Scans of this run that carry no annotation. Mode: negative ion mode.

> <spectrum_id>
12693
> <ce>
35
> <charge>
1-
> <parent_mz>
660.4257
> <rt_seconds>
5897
m/z | I(rel) %
279.3413 | 100
201.1484 | 74
476.3499 | 53
641.1536 | 6
598.3578 | 6
615.4728 | 5
276.2396 | 4
457.4250 | 3
597.3220 | 3
216.9901 | 3
614.1890 | 3
642.2921 | 3
599.2453 | 3
387.1898 | 3
//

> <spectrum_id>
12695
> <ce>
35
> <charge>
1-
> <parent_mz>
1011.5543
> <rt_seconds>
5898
m/z | I(rel) %
633.5770 | 100
994.7715 | 88
948.0117 | 58
938.6012 | 48
878.3911 | 48
992.3306 | 20
811.3972 | 19
993.1333 | 19
573.7888 | 18
467.4165 | 15
866.4231 | 15
491.1627 | 15
//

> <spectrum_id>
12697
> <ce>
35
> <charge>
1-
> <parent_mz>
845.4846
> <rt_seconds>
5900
m/z | I(rel) %
699.4540 | 100
553.5065 | 17
681.4223 | 6
535.4501 | 4
780.9155 | 3
//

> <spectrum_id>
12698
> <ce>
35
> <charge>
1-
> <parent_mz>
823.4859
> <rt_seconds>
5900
m/z | I(rel) %
787.5617 | 100
786.6304 | 70
633.5202 | 66
804.5550 | 54
805.5599 | 49
739.5170 | 44
763.3959 | 36
777.1500 | 35
778.8085 | 34
759.9996 | 31
425.2594 | 31
496.2665 | 24
722.7730 | 23
535.0426 | 22
//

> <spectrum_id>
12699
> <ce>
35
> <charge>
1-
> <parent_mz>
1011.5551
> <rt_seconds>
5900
m/z | I(rel) %
873.3926 | 100
765.6632 | 69
966.8854 | 67
946.9364 | 48
967.5100 | 47
975.2753 | 42
993.3920 | 32
621.5223 | 24
886.0454 | 19
381.7022 | 19
//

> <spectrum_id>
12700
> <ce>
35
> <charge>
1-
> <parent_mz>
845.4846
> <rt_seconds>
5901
m/z | I(rel) %
701.5078 | 100
700.6907 | 69
699.4521 | 17
555.4719 | 15
554.4944 | 14
683.4758 | 8
536.5228 | 4
829.3726 | 4
682.4718 | 3
553.6835 | 2
801.2962 | 2
537.6561 | 2
802.2433 | 1
405.1710 | 1
//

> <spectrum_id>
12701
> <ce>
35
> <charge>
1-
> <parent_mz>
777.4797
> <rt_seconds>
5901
m/z | I(rel) %
759.6390 | 100
706.2917 | 40
760.5401 | 31
291.3347 | 23
292.1706 | 18
732.2310 | 17
250.2856 | 17
249.1127 | 17
716.5505 | 16
583.8634 | 16
710.1769 | 14
485.0961 | 14
689.7810 | 11
509.3024 | 11
//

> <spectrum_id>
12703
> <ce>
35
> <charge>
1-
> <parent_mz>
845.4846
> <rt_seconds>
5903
m/z | I(rel) %
699.4339 | 100
553.5045 | 19
681.4633 | 7
535.5102 | 5
780.9365 | 3
//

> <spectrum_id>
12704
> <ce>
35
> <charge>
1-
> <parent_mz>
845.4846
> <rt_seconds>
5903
m/z | I(rel) %
700.4873 | 100
699.4920 | 38
554.5165 | 12
553.6082 | 10
682.5180 | 7
536.6575 | 4
535.4951 | 3
681.6578 | 2
828.3764 | 2
781.9822 | 1
//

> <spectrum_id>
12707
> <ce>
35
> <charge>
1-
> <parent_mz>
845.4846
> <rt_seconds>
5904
m/z | I(rel) %
701.4229 | 100
700.6025 | 35
699.9125 | 16
554.4037 | 10
555.5797 | 7
553.2577 | 6
683.6385 | 4
682.5327 | 4
536.6819 | 3
829.5698 | 3
535.3907 | 2
828.9017 | 2
788.0626 | 1
635.3665 | 1
//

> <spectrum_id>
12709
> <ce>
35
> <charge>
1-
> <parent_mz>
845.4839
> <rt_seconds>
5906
m/z | I(rel) %
700.4952 | 100
699.5027 | 34
554.5080 | 17
553.4548 | 9
682.5886 | 5
536.5908 | 4
535.3220 | 3
681.6230 | 3
828.6198 | 2
782.1646 | 1
//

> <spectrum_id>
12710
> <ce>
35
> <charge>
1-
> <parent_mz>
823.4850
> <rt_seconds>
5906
m/z | I(rel) %
787.4937 | 100
778.9489 | 88
763.6725 | 56
779.5544 | 47
777.5607 | 44
449.3755 | 37
805.3612 | 36
795.3710 | 36
575.3823 | 30
722.6199 | 26
776.6631 | 20
653.6602 | 19
698.3802 | 19
366.2122 | 18
//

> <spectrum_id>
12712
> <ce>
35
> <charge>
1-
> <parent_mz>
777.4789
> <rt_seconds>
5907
m/z | I(rel) %
291.2267 | 100
759.2852 | 91
249.1434 | 63
709.3259 | 54
712.8185 | 50
733.6557 | 49
527.1702 | 41
485.1064 | 31
760.1485 | 25
762.6661 | 22
253.1686 | 21
693.1480 | 21
702.2785 | 20
605.7791 | 20
//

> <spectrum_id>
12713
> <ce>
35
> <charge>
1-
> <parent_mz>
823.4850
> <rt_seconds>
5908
m/z | I(rel) %
764.4572 | 100
365.2695 | 33
806.0728 | 31
788.3788 | 21
728.3554 | 18
347.3808 | 11
720.2388 | 11
747.4025 | 9
766.4563 | 9
794.2745 | 8
771.7097 | 8
752.2026 | 7
778.4060 | 7
606.5814 | 7
//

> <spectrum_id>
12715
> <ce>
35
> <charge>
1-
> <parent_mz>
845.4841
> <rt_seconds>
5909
m/z | I(rel) %
700.4608 | 100
699.4852 | 26
554.5388 | 11
553.5066 | 7
682.5803 | 6
536.5552 | 5
535.6551 | 3
781.9078 | 3
681.3600 | 2
//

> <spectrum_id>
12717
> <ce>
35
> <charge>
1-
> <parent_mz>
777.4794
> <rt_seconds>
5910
m/z | I(rel) %
291.3122 | 100
713.0535 | 67
249.1931 | 46
759.6911 | 45
692.8893 | 44
709.3790 | 37
253.1572 | 30
731.2413 | 28
702.0667 | 28
527.1953 | 26
758.8004 | 26
739.5176 | 22
715.6149 | 21
431.4191 | 17
//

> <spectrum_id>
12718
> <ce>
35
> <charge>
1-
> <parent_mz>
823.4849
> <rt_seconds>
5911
m/z | I(rel) %
764.4196 | 100
365.4088 | 25
786.9265 | 19
472.9999 | 15
778.4701 | 12
806.3563 | 11
494.0749 | 9
700.0566 | 7
750.7300 | 7
534.3738 | 7
679.9442 | 6
737.9504 | 5
769.6832 | 5
563.3998 | 5
//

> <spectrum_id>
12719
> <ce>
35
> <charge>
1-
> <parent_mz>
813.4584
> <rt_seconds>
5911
m/z | I(rel) %
533.3018 | 100
535.3265 | 99
561.4033 | 61
792.9899 | 40
745.4188 | 38
563.2444 | 36
534.5355 | 18
536.3963 | 15
291.3384 | 13
767.2001 | 10
559.3869 | 9
794.1225 | 8
249.1980 | 8
293.1862 | 8
//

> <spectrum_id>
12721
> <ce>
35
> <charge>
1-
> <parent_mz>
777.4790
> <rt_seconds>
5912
m/z | I(rel) %
291.2619 | 100
759.4274 | 93
719.3007 | 52
760.3051 | 40
709.5385 | 40
713.1296 | 39
253.2483 | 38
485.1746 | 37
741.7555 | 37
714.9009 | 36
527.1525 | 27
733.1071 | 24
580.9223 | 24
730.7943 | 21
//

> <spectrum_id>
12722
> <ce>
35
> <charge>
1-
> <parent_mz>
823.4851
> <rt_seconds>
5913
m/z | I(rel) %
764.5927 | 100
805.2369 | 31
365.4041 | 25
761.8322 | 19
787.4777 | 18
763.4562 | 13
605.7010 | 11
805.9780 | 11
778.3907 | 9
643.1866 | 9
743.9705 | 8
788.6844 | 7
780.5623 | 6
343.0558 | 6
//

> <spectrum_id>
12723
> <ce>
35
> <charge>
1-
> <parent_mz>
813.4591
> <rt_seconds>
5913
m/z | I(rel) %
535.3205 | 100
533.3430 | 63
563.4774 | 27
534.1616 | 25
561.2097 | 25
792.9549 | 18
745.4040 | 18
564.4225 | 14
553.4020 | 13
795.7964 | 8
536.4730 | 8
277.2319 | 6
767.0800 | 5
581.0930 | 4
//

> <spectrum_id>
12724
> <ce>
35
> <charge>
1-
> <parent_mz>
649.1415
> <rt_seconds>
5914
m/z | I(rel) %
605.1116 | 100
631.5701 | 30
594.6075 | 8
591.5425 | 7
630.2794 | 7
587.7728 | 6
565.3183 | 6
613.5834 | 6
603.4910 | 5
607.5246 | 5
602.7963 | 4
612.5093 | 4
395.2224 | 4
581.3209 | 4
//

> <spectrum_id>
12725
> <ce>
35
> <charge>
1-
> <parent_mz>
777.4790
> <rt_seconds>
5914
m/z | I(rel) %
759.7613 | 100
760.6258 | 79
710.4401 | 31
713.9177 | 25
291.1754 | 23
249.1510 | 23
733.9607 | 23
528.2938 | 21
253.0790 | 19
525.4035 | 18
621.7396 | 16
646.5618 | 16
467.2842 | 15
737.6804 | 14
//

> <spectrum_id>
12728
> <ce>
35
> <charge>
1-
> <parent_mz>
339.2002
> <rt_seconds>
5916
m/z | I(rel) %
182.9426 | 100
184.0872 | 72
321.3323 | 25
275.3182 | 11
279.3200 | 5
197.0101 | 4
255.0718 | 4
294.7538 | 3
225.1278 | 3
169.9164 | 3
271.1898 | 3
323.1422 | 3
277.2714 | 2
293.2864 | 2
//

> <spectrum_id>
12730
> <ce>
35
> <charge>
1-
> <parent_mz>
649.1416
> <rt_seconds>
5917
m/z | I(rel) %
605.2038 | 100
631.6512 | 42
602.4197 | 21
630.5193 | 17
603.5601 | 16
605.8315 | 14
587.6111 | 13
590.2331 | 9
589.4146 | 7
581.3654 | 7
466.9053 | 7
599.4883 | 6
553.2292 | 6
591.1432 | 6
//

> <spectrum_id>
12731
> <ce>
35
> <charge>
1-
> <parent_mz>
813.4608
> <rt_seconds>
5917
m/z | I(rel) %
535.3734 | 100
533.2703 | 75
561.4501 | 52
792.8004 | 14
536.5298 | 13
563.3505 | 11
559.3683 | 10
534.5325 | 9
579.4432 | 9
794.7824 | 7
641.7585 | 6
745.1093 | 6
768.6701 | 6
425.2847 | 5
//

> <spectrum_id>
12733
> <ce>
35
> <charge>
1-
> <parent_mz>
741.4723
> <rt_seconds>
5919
m/z | I(rel) %
505.3043 | 100
277.2614 | 11
595.5708 | 3
413.4384 | 3
280.2711 | 2
695.3713 | 2
697.3392 | 1
723.2990 | 1
//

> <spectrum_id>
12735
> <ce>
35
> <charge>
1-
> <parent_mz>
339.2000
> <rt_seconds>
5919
m/z | I(rel) %
182.9438 | 100
184.0467 | 63
295.3589 | 10
320.7729 | 6
197.0847 | 6
279.2253 | 5
185.1377 | 5
170.0700 | 4
323.2750 | 4
277.1119 | 4
294.7419 | 3
311.0439 | 2
276.3003 | 2
251.2131 | 2
//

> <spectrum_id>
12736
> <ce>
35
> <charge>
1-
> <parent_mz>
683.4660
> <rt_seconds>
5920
m/z | I(rel) %
277.2844 | 100
255.2656 | 47
665.5469 | 20
423.3473 | 16
279.2659 | 13
636.4808 | 8
447.4559 | 6
399.2123 | 5
625.1213 | 5
460.1594 | 4
649.3943 | 4
454.1833 | 4
666.3697 | 4
639.1915 | 3
//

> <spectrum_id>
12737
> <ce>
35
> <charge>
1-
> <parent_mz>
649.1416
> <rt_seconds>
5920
m/z | I(rel) %
605.2245 | 100
631.6118 | 30
603.4460 | 16
630.5229 | 10
604.4786 | 9
589.5108 | 7
535.4446 | 7
613.6003 | 6
311.1933 | 6
591.6644 | 5
519.4670 | 5
577.3848 | 5
644.3770 | 5
633.4456 | 4
//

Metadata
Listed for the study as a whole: Petroselinum crispum, blank sample
Acquired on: LTQ-FT (Thermo Fisher Scientific)
Sample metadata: treatment: greenhouse grown, 34S labeled; cultivar: Paramount; organism: Petroselinum crispum
Data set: LC-MS analysis of parsley
Accession: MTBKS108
